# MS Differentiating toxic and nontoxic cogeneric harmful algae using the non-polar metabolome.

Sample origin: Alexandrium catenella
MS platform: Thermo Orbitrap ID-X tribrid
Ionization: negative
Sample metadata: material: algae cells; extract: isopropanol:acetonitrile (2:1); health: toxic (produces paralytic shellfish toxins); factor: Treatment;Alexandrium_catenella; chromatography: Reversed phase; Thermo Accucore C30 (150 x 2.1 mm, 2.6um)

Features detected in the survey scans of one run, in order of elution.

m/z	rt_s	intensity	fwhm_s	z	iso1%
785.309	69	9.2e4	10	-	-
421.155	70	3.6e5	8	1	23
309.153	70	1.9e5	18	-	-
574.038	70	1.4e5	3	-	-
546.021	70	1.0e5	4	-	-
291.161	70	9.7e4	14	-	-
548.018	70	8.9e4	3	-	-
319.817	70	8.7e4	6	-	-
441.192	70	1.2e5	12	1	31
303.160	70	1.0e5	26	-	-
275.166	70	1.0e5	10	-	-
1097.713	71	2.4e5	6	-	-
478.833	71	2.0e5	9	-	-
545.163	71	1.3e5	9	-	-
423.152	71	1.1e5	9	-	-
1051.707	71	1.1e5	6	1	68
399.158	71	9.9e4	7	-	-
242.083	72	1.3e5	7	-	-
403.213	72	8.4e4	11	-	-
480.831	73	1.8e5	9	-	-
671.328	73	2.4e5	7	1	43
1098.716	73	1.3e5	6	1	40
459.203	73	9.2e4	8	-	-
785.321	74	3.0e5	9	1	37
249.150	74	1.8e5	8	1	19
357.207	74	1.2e5	13	-	-
707.305	74	3.9e5	10	1	38
590.250	74	3.0e5	7	1	33
831.312	74	1.3e5	9	1	51
477.175	74	1.2e5	11	-	-
465.196	74	9.2e4	7	-	-
723.375	75	3.3e5	22	1	45
699.158	75	2.9e5	15	-	-
200.859	75	1.4e5	22	-	-
1391.684	75	1.2e5	6	1	61
263.166	75	1.2e5	9	-	-
969.489	75	1.2e5	4	1	80
305.176	75	1.0e5	7	-	-
360.275	75	1.0e5	8	-	-
759.216	75	9.0e4	15	-	-
1114.712	75	3.2e5	6	1	28
1068.706	75	1.5e5	4	-	-
837.352	75	1.3e5	7	-	-
709.321	76	4.7e5	8	-	-
674.346	76	1.4e5	5	-	-
313.239	76	1.4e5	17	-	-
267.144	76	9.5e4	7	-	-
1115.705	76	1.4e5	7	1	93
834.330	76	9.1e4	8	-	-
523.165	76	8.6e4	8	-	-
197.808	77	3.6e5	3	-	-
195.811	77	2.6e5	7	-	-
518.968	77	1.4e5	7	-	-
551.255	77	8.7e4	11	-	-
787.325	77	8.7e4	8	-	-
208.098	78	3.9e5	7	-	-
390.240	78	1.4e5	8	1	26
710.324	78	1.9e5	8	-	-
674.347	78	1.2e5	7	-	-
550.224	78	8.5e4	8	-	-
509.276	78	8.4e4	3	-	-
787.337	79	4.3e5	8	1	36
833.328	79	2.0e5	8	-	-
711.318	79	1.8e5	8	-	-
1393.700	79	1.0e5	7	-	-
849.308	79	8.5e4	9	1	46
170.833	80	3.4e5	17	-	-
971.505	80	2.4e5	7	1	60
379.195	80	1.5e5	10	-	-
775.431	80	1.3e5	5	1	53
174.829	80	9.7e4	13	-	-
673.344	80	3.3e5	9	-	-
367.191	80	2.5e5	7	1	27
359.222	80	9.7e4	12	-	-
504.319	80	8.4e4	10	-	-
987.523	81	2.5e5	21	1	25
293.140	81	1.4e5	9	-	-
671.262	81	1.1e5	4	-	-
670.117	81	9.3e4	10	-	-
239.068	81	3.8e5	10	-	-
1229.633	81	1.5e5	4	1	51
450.240	81	1.5e5	6	-	-
554.333	81	1.4e5	8	-	-
658.204	81	8.8e4	8	-	-
373.202	82	1.9e5	12	-	-
355.191	82	1.0e5	11	-	-
413.182	82	9.2e4	12	-	-
435.185	83	2.2e5	7	1	30
610.287	83	1.0e5	7	-	-
1019.559	83	1.3e5	7	-	-
212.911	83	1.0e5	16	-	-
667.264	84	1.4e5	8	1	36
833.403	84	1.2e5	6	-	-
527.254	84	3.6e5	9	1	34
493.227	84	2.5e5	7	-	-
627.211	84	1.4e5	7	-	-
685.239	84	1.1e5	7	1	52
273.187	85	1.2e5	7	-	-
657.206	85	9.2e4	7	-	-
313.174	85	1.8e5	10	-	-
